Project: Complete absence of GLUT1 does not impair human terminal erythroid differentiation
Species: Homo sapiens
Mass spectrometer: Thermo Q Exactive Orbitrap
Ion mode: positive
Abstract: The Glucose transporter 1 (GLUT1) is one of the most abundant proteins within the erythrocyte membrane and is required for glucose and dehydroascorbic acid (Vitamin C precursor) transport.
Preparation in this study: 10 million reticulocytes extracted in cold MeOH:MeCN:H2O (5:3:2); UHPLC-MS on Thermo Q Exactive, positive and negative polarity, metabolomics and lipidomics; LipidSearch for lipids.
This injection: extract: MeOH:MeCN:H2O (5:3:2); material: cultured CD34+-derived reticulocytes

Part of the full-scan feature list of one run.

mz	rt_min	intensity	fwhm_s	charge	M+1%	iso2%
332.9106	3.97	7.5e4	5	-	-	-
124.9676	3.97	7.4e4	7	-	-	-
87.5052	3.97	7.3e4	14	-	-	-
295.8704	3.98	2.5e5	7	-	-	-
354.7683	3.98	2.2e5	5	-	-	-
70.9427	3.98	1.9e5	10	-	-	-
290.8868	3.98	9.0e4	6	-	-	-
135.9262	3.98	8.9e4	3	-	-	-
244.9071	3.98	8.9e4	6	-	-	-
263.9084	3.98	8.4e4	3	-	-	-
168.9985	3.98	8.4e4	5	-	-	-
366.7975	3.98	7.8e4	7	-	-	-
582.6570	3.98	6.0e4	4	-	-	-
173.0007	3.98	5.4e4	10	-	-	-
143.0395	3.98	2.1e5	15	-	-	-
153.9981	3.98	1.5e5	7	-	-	-
83.9305	3.98	8.1e4	17	-	-	-
175.4918	3.98	7.7e4	11	-	-	-
454.6933	3.98	7.7e4	8	-	-	-
163.9648	3.98	6.5e4	8	-	-	-
466.7230	3.98	5.1e4	3	-	-	-
155.9742	3.99	2.7e5	15	-	-	-
118.9676	3.99	2.0e5	9	-	-	-
272.9018	3.99	1.9e5	11	-	-	-
110.9536	3.99	1.8e5	10	-	-	-
262.8773	3.99	1.3e5	7	-	-	-
304.8913	3.99	1.2e5	8	-	-	-
110.9410	3.99	1.1e5	14	-	-	-
245.8653	3.99	9.3e4	6	-	-	-
245.8548	3.99	8.6e4	6	-	-	-
102.1281	3.99	8.2e4	5	-	-	-
357.8229	3.99	8.2e4	7	-	-	-
250.8580	3.99	7.3e4	6	-	-	-
125.9566	3.99	6.4e4	12	-	-	-
250.3847	3.99	6.4e4	6	-	-	-
187.9844	3.99	5.9e4	6	-	-	-
89.4895	3.99	4.9e4	3	-	-	-
119.0140	3.99	2.7e5	9	-	-	-
92.0069	3.99	2.7e5	6	-	-	-
127.9611	3.99	2.1e5	3	-	-	-
105.9541	3.99	2.1e5	6	-	-	-
68.4959	3.99	2.0e5	7	-	-	-
236.8333	3.99	1.6e5	9	-	-	-
132.9331	3.99	1.3e5	12	-	-	-
87.5063	3.99	1.0e5	8	-	-	-
124.9777	3.99	1.0e5	11	-	-	-
166.9829	3.99	1.0e5	18	-	-	-
89.4841	3.99	6.5e4	11	-	-	-
153.0108	3.99	6.4e4	3	-	-	-
89.5297	3.99	5.5e4	2	-	-	-
536.1648	3.99	5.4e4	9	-	-	-
152.9624	4.00	1.1e5	13	-	-	-
71.9302	4.00	5.6e4	7	-	-	-
181.9775	4.00	5.2e4	6	-	-	-
158.9722	4.00	5.1e4	7	-	-	-
127.9722	4.00	2.4e5	12	-	-	-
113.9409	4.00	1.3e5	9	-	-	-
145.9732	4.00	1.3e5	6	-	-	-
243.3951	4.00	1.1e5	7	-	-	-
193.4329	4.00	1.0e5	5	-	-	-
101.0120	4.00	8.6e4	5	-	-	-
83.4989	4.00	7.9e4	3	-	-	-
252.4002	4.00	7.0e4	3	-	-	-
166.9865	4.00	6.3e4	2	-	-	-
145.0351	4.00	6.0e4	11	-	-	-
147.9836	4.00	5.0e4	6	-	-	-
88.0050	4.01	2.2e5	28	-	-	-
165.9942	4.01	1.1e5	9	-	-	-
118.9429	4.01	8.1e4	4	-	-	-
96.9724	4.01	6.6e4	9	-	-	-
108.5249	4.01	5.7e4	3	-	-	-
102.0917	4.01	5.0e4	2	-	-	-
152.4774	4.01	2.5e5	12	2	31	-
78.4997	4.01	2.3e5	11	-	-	-
90.9483	4.01	1.2e5	6	-	-	-
133.9599	4.01	1.1e5	11	-	-	-
176.9533	4.01	8.9e4	2	-	-	-
254.8439	4.01	5.8e4	8	-	-	-
89.5303	4.01	5.0e4	5	-	-	-
66.9517	4.01	4.5e4	3	-	-	-
133.9746	4.02	1.7e5	4	-	-	-
173.9564	4.02	1.1e5	5	-	-	-
171.9592	4.02	1.0e5	8	-	-	-
172.9906	4.02	8.6e4	14	-	-	-
129.9791	4.02	2.0e5	13	-	-	-
86.0071	4.02	1.8e5	25	-	-	-
281.8560	4.02	6.5e4	4	-	-	-
179.9907	4.02	5.6e4	8	-	-	-
130.9330	4.03	8.1e4	9	-	-	-
102.9549	4.03	5.0e4	6	-	-	-
166.9907	4.03	2.0e5	11	-	-	-
117.0282	4.03	1.7e5	4	-	-	-
85.9462	4.03	1.1e5	12	-	-	-
84.0644	4.03	5.2e4	8	-	-	-
77.5011	4.04	1.6e5	10	-	-	-
86.5062	4.04	8.5e4	3	-	-	-
138.9644	4.05	3.9e4	9	-	-	-
96.0115	4.05	7.8e4	4	-	-	-
295.1102	4.05	5.3e4	5	-	-	-
234.9331	4.05	4.3e4	11	-	-	-
74.0343	4.05	3.6e4	3	-	-	-
251.9287	4.06	9.3e4	7	-	-	-
84.9383	4.06	5.4e4	8	-	-	-
215.4597	4.06	6.8e4	6	-	-	-
127.4721	4.06	4.3e4	7	-	-	-
293.1744	4.06	3.7e4	9	-	-	-
116.9766	4.07	5.0e4	8	-	-	-
224.8815	4.07	4.5e4	7	-	-	-
184.9608	4.07	4.3e4	7	-	-	-
301.1408	4.07	3.4e4	3	-	-	-
117.9669	4.07	1.2e5	6	-	-	-
101.0119	4.07	7.8e4	2	-	-	-
66.4917	4.07	5.4e4	17	-	-	-
194.9465	4.07	4.9e4	7	-	-	-
206.9382	4.07	4.9e4	8	-	-	-
137.4827	4.07	4.7e4	4	-	-	-
147.9450	4.07	3.5e4	8	-	-	-
151.4803	4.07	3.3e4	4	-	-	-
108.5179	4.07	3.2e4	3	-	-	-
94.5474	4.07	2.8e4	3	-	-	-
200.9723	4.08	1.8e5	24	-	-	-
142.9666	4.08	1.3e5	15	-	-	-
190.9930	4.08	7.3e4	12	-	-	-
267.9009	4.08	5.3e4	8	-	-	-
184.8629	4.08	4.5e4	6	-	-	-
178.9493	4.08	4.0e4	6	-	-	-
413.2660	4.08	3.7e4	5	-	-	-
203.9518	4.08	3.7e4	10	-	-	-
311.4531	4.08	5.9e4	6	-	-	-
167.9444	4.08	5.0e4	4	-	-	-
314.8495	4.08	3.8e4	6	-	-	-
94.9464	4.09	2.4e4	3	-	-	-
227.9826	4.10	4.1e4	7	-	-	-
224.9882	4.10	3.0e4	4	-	-	-
199.9878	4.11	2.1e5	13	-	-	-
173.9564	4.11	6.2e4	4	-	-	-
211.9405	4.11	5.2e4	14	-	-	-
135.9275	4.11	4.0e4	8	-	-	-
239.9052	4.11	3.4e4	5	-	-	-
263.8649	4.11	2.6e4	3	-	-	-
171.9929	4.11	2.1e5	14	-	-	-
87.5062	4.11	8.5e4	3	-	-	-
70.9588	4.11	3.0e4	18	-	-	-
136.9665	4.11	2.8e4	2	-	-	-
133.9747	4.12	1.1e5	3	-	-	-
254.0836	4.12	2.5e4	14	-	-	-
269.8283	4.13	2.1e4	2	-	-	-
101.0121	4.14	8.1e4	4	-	-	-
145.9297	4.14	6.2e4	23	-	-	-
177.0645	4.14	5.7e4	14	-	-	-
702.2123	4.14	2.7e4	7	-	-	-
159.9619	4.14	4.4e4	19	-	-	-
191.9346	4.14	3.8e4	10	-	-	-
156.9660	4.15	1.1e5	25	-	-	-
136.0618	4.15	2.2e5	24	-	-	-
348.9468	4.15	7.8e4	11	-	-	-
204.0867	4.15	2.8e4	4	-	-	-
610.1834	4.15	2.6e4	4	-	-	-
280.9607	4.16	1.1e5	13	-	-	-
261.4909	4.16	3.9e4	8	-	-	-
108.9143	4.16	2.3e4	14	-	-	-
133.9747	4.17	1.0e5	13	-	-	-
345.8935	4.17	5.5e4	12	-	-	-
337.4387	4.17	4.6e4	7	-	-	-
236.9302	4.17	4.6e4	8	-	-	-
226.9544	4.17	3.1e4	11	-	-	-
97.0161	4.17	2.2e4	3	-	-	-
229.9067	4.17	1.9e4	15	-	-	-
741.1934	4.17	1.8e4	1	-	-	-
87.5059	4.18	8.8e4	5	-	-	-
101.0121	4.19	5.1e4	8	-	-	-
124.9677	4.19	2.0e4	5	-	-	-
100.9575	4.20	3.2e4	5	-	-	-
91.0282	4.20	2.0e4	2	-	-	-
116.9679	4.20	2.0e4	3	-	-	-
129.9542	4.20	1.7e4	3	-	-	-
172.9773	4.20	9.7e4	35	-	-	-
328.4335	4.20	7.6e4	13	-	-	-
208.9437	4.20	4.8e4	27	-	-	-
351.4362	4.20	3.7e4	11	-	-	-
537.1660	4.20	2.4e4	9	-	-	-
263.8649	4.20	2.2e4	6	-	-	-
425.8596	4.20	2.1e4	8	-	-	-
301.4739	4.21	1.3e5	11	2	27	-
606.9196	4.21	1.2e5	20	1	16	-
87.5062	4.21	9.7e4	3	-	-	-
236.9385	4.21	7.1e4	24	-	-	-
578.9247	4.21	3.7e4	38	-	-	-
149.9666	4.21	3.6e4	14	-	-	-
462.1462	4.21	2.3e4	20	-	-	-
137.9229	4.21	2.2e4	6	-	-	-
195.9304	4.21	2.1e4	4	-	-	-
193.9207	4.21	2.0e4	2	-	-	-
210.9327	4.21	1.7e4	3	-	-	-
234.9472	4.21	3.6e4	23	-	-	-
135.1169	4.21	1.5e4	3	-	-	-
407.8492	4.23	2.1e4	3	-	-	-
207.9853	4.23	1.5e4	3	-	-	-
116.9520	4.23	1.4e4	4	-	-	-
117.9351	4.24	8.5e4	30	-	-	-
